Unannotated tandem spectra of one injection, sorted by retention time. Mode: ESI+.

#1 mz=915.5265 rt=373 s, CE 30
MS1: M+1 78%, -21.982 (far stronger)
strong (>30%): 560.2040 561.2116 637.2278 915.5252
medium (5-30%): 563.1908 577.2062 604.1924 605.2024 636.2198
weak (<5%): 532.1716 549.1755 592.2290

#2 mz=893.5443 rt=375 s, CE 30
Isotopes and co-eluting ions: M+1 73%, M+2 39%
strong (>30%): 555.2248 615.2450
medium (5-30%): 455.2088 481.1874 482.1949 583.2196 614.2384
weak (<5%): 453.1554 527.2310 582.2106 587.2504 893.5437

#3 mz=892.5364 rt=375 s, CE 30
strong (>30%): 481.1877 614.2380
weak (<5%): 207.9986 513.2145 555.2248 582.2109 892.5280

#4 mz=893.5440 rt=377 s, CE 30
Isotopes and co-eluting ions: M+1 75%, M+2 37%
strong (>30%): 555.2248 615.2454
medium (5-30%): 455.2087 481.1875 482.1946 583.2194 614.2383
weak (<5%): 453.1570 467.1702 468.1790 483.2025 498.2293 527.2300 539.2422 582.2119 587.2499 893.5424

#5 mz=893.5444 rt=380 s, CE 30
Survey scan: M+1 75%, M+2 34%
strong (>30%): 555.2247 614.2382 615.2452
medium (5-30%): 455.2083 481.1877 482.1948 539.2416 583.2195 893.5483
weak (<5%): 527.2302 582.2128 587.2516 833.5230

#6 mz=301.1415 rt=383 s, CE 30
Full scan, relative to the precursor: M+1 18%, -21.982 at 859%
strong (>30%): 301.1424
weak (<5%): 106.0650

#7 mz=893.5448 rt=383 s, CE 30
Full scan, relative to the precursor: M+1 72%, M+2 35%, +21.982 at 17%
strong (>30%): 555.2243 614.2383 615.2451
medium (5-30%): 207.9982 455.2085 481.1877 482.1935 539.2425 583.2191 893.5554
weak (<5%): 527.2298 554.2137 582.2094 587.2510

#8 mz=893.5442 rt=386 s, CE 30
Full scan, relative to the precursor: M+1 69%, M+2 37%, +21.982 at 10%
strong (>30%): 555.2245 614.2379 615.2446
medium (5-30%): 207.9984 455.2087 481.1874 482.1936 539.2444
weak (<5%): 120.9663 498.2281 527.2310 582.2108 583.2198 587.2495

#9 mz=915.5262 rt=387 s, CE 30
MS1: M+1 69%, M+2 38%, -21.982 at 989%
strong (>30%): 560.2040 636.2198
medium (5-30%): 561.2121 563.1909 577.2068 592.2303 637.2278
weak (<5%): 545.1808 549.1743 604.1931 621.1967 915.5330

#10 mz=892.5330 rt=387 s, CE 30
strong (>30%): 481.1877 614.2382
medium (5-30%): 207.9985
weak (<5%): 513.2137 555.2244 582.2111 613.2635

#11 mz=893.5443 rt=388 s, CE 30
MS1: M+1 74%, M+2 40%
strong (>30%): 555.2245 614.2379
medium (5-30%): 455.2085 481.1875 482.1941 615.2443
weak (<5%): 513.2139 527.2293 582.2102 587.2497

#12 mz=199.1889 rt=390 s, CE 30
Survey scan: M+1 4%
strong (>30%): 199.1891
weak (<5%): 74.0966 100.0756

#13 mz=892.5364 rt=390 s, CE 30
strong (>30%): 481.1877 614.2381
weak (<5%): 207.9984 513.2136 555.2250 582.2114 892.5350

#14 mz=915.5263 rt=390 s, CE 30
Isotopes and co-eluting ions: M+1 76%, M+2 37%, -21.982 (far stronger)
strong (>30%): 560.2040 636.2199
medium (5-30%): 561.2124 563.1910 577.2065 592.2294 637.2277
weak (<5%): 549.1743 604.1940 621.1974

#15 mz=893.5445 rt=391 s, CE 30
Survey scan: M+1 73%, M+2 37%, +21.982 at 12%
strong (>30%): 481.1877 555.2249 614.2385
medium (5-30%): 455.2087 482.1943 615.2451
weak (<5%): 468.1821 498.2289 513.2151 527.2306 539.2378 582.2118 587.2476

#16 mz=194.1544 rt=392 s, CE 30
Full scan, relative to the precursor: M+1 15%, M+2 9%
strong (>30%): 194.1542
weak (<5%): 98.0603 104.0707 129.0730 135.0443

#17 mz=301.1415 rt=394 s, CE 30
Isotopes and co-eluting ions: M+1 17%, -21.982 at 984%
strong (>30%): 301.1425

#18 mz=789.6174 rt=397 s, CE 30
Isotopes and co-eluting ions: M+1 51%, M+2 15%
strong (>30%): 789.6164
weak (<5%): 87.7313 87.7381 197.3932 639.5494

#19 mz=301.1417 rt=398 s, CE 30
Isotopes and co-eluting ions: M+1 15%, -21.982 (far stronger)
strong (>30%): 301.1429
weak (<5%): 106.0650

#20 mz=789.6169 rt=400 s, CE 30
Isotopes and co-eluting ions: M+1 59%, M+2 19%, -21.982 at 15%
strong (>30%): 789.6163
weak (<5%): 87.7310 87.7380 197.3929 639.5437

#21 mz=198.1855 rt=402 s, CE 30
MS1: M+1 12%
strong (>30%): 198.1856
weak (<5%): 83.0855 97.1014

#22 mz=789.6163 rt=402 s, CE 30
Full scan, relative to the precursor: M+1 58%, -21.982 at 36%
strong (>30%): 789.6164
weak (<5%): 87.7313 87.7381 197.3936 639.5479

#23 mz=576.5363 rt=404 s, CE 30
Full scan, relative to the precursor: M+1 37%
strong (>30%): 81.0698 95.0855 107.0491 181.9145 218.0123 463.9986 490.3706

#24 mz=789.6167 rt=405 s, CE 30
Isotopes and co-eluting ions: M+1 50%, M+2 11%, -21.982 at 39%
strong (>30%): 789.6165
weak (<5%): 87.7313 87.7378 184.0736 639.5507

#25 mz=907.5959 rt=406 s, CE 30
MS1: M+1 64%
strong (>30%): 553.2819 585.3079 863.6057 907.5960
medium (5-30%): 497.2546 569.2786 570.2834 831.5785 847.5753
weak (<5%): 95.9517 465.2286 480.2502 511.2729 552.2759 555.2621 584.3010 628.2947 875.5687

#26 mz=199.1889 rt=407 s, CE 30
strong (>30%): 199.1889
weak (<5%): 74.0965 100.0757

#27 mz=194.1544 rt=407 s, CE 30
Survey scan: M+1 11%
strong (>30%): 194.1542
weak (<5%): 98.0604 104.0707 129.0733 135.0443

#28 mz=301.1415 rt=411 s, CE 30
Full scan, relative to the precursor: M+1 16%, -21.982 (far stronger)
strong (>30%): 301.1426
weak (<5%): 106.0652

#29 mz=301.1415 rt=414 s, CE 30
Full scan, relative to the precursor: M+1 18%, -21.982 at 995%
strong (>30%): 301.1426
weak (<5%): 219.2049

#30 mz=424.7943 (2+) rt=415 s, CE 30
strong (>30%): 184.0736
medium (5-30%): 86.0966 331.2634 387.2897 424.7941 665.5159
weak (<5%): 81.0701 93.0701 125.0001 175.1483 179.1428 185.0768 666.5170

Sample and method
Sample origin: Arabidopsis thaliana
Instrument: Thermo Q Exactive HF hybrid Orbitrap
Sample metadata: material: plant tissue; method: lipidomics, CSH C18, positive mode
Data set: Arabidopsis Nit1 knockout metabolomics
